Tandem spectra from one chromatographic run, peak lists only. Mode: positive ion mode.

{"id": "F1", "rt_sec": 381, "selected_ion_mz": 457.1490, "data": {"117.0329": 7, "119.0501": 4, "145.0285": 40, "146.0324": 4, "147.0446": 28, "148.0489": 3, "149.0583": 6, "159.0662": 3, "177.0548": 100, "178.0579": 13, "195.0796": 7, "205.0496": 4, "223.0757": 6, "240.0772": 3, "253.0854": 11, "254.0924": 4, "255.1002": 4, "263.0886": 3, "281.0793": 5, "293.1023": 3, "299.0909": 23, "300.0939": 6}}

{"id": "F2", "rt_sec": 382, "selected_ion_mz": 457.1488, "data": {"117.0315": 9, "119.0480": 5, "131.0501": 4, "145.0283": 45, "146.0311": 10, "147.0446": 32, "148.0477": 4, "149.0583": 5, "161.0601": 5, "177.0548": 100, "178.0580": 11, "195.0800": 8, "223.0736": 8, "238.0614": 5, "253.0856": 17, "254.0923": 4, "255.0975": 4, "263.0916": 6, "267.0637": 4, "281.0804": 4, "293.1020": 5, "299.0907": 24}}

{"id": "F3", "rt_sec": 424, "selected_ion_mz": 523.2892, "data": {"117.0553": 4, "119.0490": 14, "147.0445": 100, "148.0478": 14, "159.0668": 2, "163.0397": 3, "165.0530": 2, "263.0906": 20, "264.0926": 2, "341.2339": 3}}

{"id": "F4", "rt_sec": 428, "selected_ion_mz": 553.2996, "data": {"117.0329": 5, "117.0544": 4, "145.0292": 28, "146.0330": 6, "149.0599": 3, "159.0636": 4, "177.0546": 100, "178.0585": 12, "179.0588": 3, "293.1017": 9}}

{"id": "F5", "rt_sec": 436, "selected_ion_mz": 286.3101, "data": {"103.0519": 8, "131.0481": 7, "133.0639": 10, "179.0004": 8, "197.0097": 6, "286.3086": 100}}

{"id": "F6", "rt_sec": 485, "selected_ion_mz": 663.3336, "data": {"543.3843": 11, "661.4023": 6, "663.3357": 100}}

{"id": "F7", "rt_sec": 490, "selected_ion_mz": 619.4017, "data": {"617.3696": 6, "619.4007": 100}}

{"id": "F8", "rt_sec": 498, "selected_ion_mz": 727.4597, "data": {"727.4598": 100}}

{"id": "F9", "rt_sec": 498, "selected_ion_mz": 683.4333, "data": {"597.3221": 2, "683.4316": 100}}

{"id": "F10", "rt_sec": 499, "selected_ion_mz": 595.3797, "data": {"509.2677": 3, "595.3821": 100}}

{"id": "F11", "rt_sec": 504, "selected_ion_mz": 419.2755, "data": {"145.0304": 6, "171.0595": 5, "177.0538": 15, "419.2757": 100}}

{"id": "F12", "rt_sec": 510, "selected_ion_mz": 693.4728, "data": {"693.4733": 100}}

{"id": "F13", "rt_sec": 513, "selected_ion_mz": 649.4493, "data": {"649.4496": 100}}

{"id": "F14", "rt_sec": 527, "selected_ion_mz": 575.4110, "data": {"159.0609": 5, "575.4129": 100}}

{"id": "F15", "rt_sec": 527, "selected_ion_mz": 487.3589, "data": {"131.0505": 18, "485.3063": 5, "487.3611": 100}}

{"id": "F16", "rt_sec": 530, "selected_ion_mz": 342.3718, "data": {"341.2614": 10, "342.3719": 100}}

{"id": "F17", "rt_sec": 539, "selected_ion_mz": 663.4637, "data": {"663.4642": 100}}

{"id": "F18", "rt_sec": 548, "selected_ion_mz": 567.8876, "data": {"133.0876": 72, "144.0765": 79, "166.0864": 38, "177.1090": 100, "333.1843": 62, "377.2134": 50}}

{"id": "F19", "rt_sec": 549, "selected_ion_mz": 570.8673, "data": {"133.0860": 7, "144.0779": 8, "166.0887": 12, "177.1103": 15, "568.4106": 7, "570.8655": 100}}

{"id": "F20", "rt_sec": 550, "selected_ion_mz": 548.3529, "data": {"144.0749": 6, "166.0881": 4, "333.1885": 3, "377.2130": 5, "548.3524": 100}}

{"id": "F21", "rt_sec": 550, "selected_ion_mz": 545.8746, "data": {"133.0859": 100, "144.0780": 59, "146.0999": 31, "177.1141": 91, "221.1391": 37, "333.1906": 34, "375.1975": 36, "377.2118": 36}}

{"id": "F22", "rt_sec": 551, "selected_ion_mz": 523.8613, "data": {"102.0661": 28, "133.0848": 54, "144.0773": 31, "147.0444": 54, "166.0911": 41, "177.1110": 73, "199.1334": 83, "283.2615": 100, "333.1876": 46, "377.2137": 44, "385.2596": 31, "443.2979": 28}}

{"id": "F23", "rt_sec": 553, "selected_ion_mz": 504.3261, "data": {"133.0848": 7, "144.0755": 6, "166.0887": 6, "177.1122": 5, "331.1771": 6, "333.1873": 5, "377.2154": 4, "427.3033": 4, "501.8073": 4, "504.3262": 100}}

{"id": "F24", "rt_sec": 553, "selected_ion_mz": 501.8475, "data": {"124.0839": 27, "133.0849": 89, "134.0897": 25, "144.0777": 40, "166.0903": 43, "177.1103": 100, "188.0980": 30, "221.1428": 60, "333.1888": 62, "377.2180": 32, "481.2680": 26, "499.3734": 88}}

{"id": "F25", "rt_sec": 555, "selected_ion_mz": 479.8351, "data": {"133.0871": 74, "177.1109": 100, "188.0999": 41, "289.1562": 46, "333.1900": 86, "421.2471": 54, "437.2321": 58}}

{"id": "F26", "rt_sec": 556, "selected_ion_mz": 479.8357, "data": {"133.0868": 100, "144.0762": 58, "166.0876": 83, "177.1128": 78, "333.1870": 42, "377.2128": 51}}

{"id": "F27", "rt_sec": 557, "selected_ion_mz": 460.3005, "data": {"289.1639": 10, "333.1906": 9, "377.2133": 15, "457.7925": 14, "460.2998": 100}}

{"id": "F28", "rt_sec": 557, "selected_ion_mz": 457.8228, "data": {"133.0857": 100, "166.0876": 59, "177.1111": 74, "377.2115": 60, "437.2361": 75}}

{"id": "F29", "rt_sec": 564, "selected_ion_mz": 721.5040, "data": {"720.1326": 2, "721.5037": 100}}

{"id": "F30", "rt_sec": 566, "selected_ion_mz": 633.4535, "data": {"633.4536": 100}}

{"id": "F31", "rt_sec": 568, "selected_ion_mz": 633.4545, "data": {"633.2504": 1, "633.4551": 100}}

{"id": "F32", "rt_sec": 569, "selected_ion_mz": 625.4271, "data": {"133.0868": 20, "177.1125": 11, "285.2769": 7, "329.3112": 5, "415.2491": 4, "450.3601": 5, "509.3773": 11, "611.4775": 7, "625.4280": 100}}

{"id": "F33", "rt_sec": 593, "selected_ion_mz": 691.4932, "data": {"690.4234": 3, "691.4954": 100}}

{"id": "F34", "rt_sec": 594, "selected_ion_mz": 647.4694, "data": {"133.0870": 3, "647.4698": 100}}

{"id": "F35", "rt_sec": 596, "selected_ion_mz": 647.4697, "data": {"645.4096": 1, "647.4702": 100}}

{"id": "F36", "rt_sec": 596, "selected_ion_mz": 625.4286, "data": {"133.0857": 4, "221.1370": 5, "283.2633": 11, "509.3791": 8, "510.3658": 5, "625.4264": 100}}

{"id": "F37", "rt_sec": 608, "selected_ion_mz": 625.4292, "data": {"117.0540": 2, "381.2218": 3, "447.3806": 1, "449.3541": 4, "450.3634": 1, "509.3807": 13, "510.3827": 5, "511.3898": 1, "547.3901": 1, "625.4290": 100}}

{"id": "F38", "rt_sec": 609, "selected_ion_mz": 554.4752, "data": {"133.0868": 4, "199.1330": 62, "200.1366": 14, "211.2430": 3, "311.2941": 100, "312.2961": 25, "313.2988": 6, "437.3246": 10, "438.3213": 4, "554.4764": 21}}

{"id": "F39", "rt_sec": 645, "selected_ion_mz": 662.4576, "data": {"133.0850": 100, "144.0742": 77, "166.0878": 68, "188.1045": 65, "221.1399": 83, "377.2126": 80, "659.4730": 75}}

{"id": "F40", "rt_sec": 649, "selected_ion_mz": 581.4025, "data": {"117.0532": 1, "381.2266": 1, "405.3322": 2, "465.3554": 13, "466.3561": 5, "467.3602": 2, "503.3661": 1, "521.3749": 1, "581.4014": 100}}

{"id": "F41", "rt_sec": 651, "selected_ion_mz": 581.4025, "data": {"117.0531": 2, "405.3347": 6, "406.3379": 2, "465.3539": 23, "466.3565": 9, "467.3642": 2, "503.3666": 2, "581.4023": 100}}

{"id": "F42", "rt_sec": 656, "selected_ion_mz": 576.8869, "data": {"109.1035": 73, "183.1752": 71, "201.1831": 42, "419.3482": 100, "576.8820": 96}}

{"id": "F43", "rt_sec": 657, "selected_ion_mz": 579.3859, "data": {"419.3499": 16, "420.3568": 8, "465.3536": 7, "576.3773": 5, "576.8782": 6, "577.3861": 5, "579.3833": 100}}

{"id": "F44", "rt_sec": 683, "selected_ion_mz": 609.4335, "data": {"493.3857": 8, "494.3931": 2, "609.4327": 100}}

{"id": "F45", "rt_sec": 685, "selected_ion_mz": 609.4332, "data": {"433.3645": 2, "493.3857": 17, "494.3871": 5, "609.4329": 100}}

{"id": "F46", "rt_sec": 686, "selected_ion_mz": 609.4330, "data": {"433.3659": 2, "493.3856": 7, "494.3842": 2, "495.3906": 2, "609.4317": 100}}

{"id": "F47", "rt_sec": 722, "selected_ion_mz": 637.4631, "data": {"461.3835": 5, "521.4160": 13, "522.4280": 5, "637.4631": 100}}

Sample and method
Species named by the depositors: Homo sapiens
Acquired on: maXis
Health: no asthma
Material: child mattress dust
Title: Mattress Dust
MassIVE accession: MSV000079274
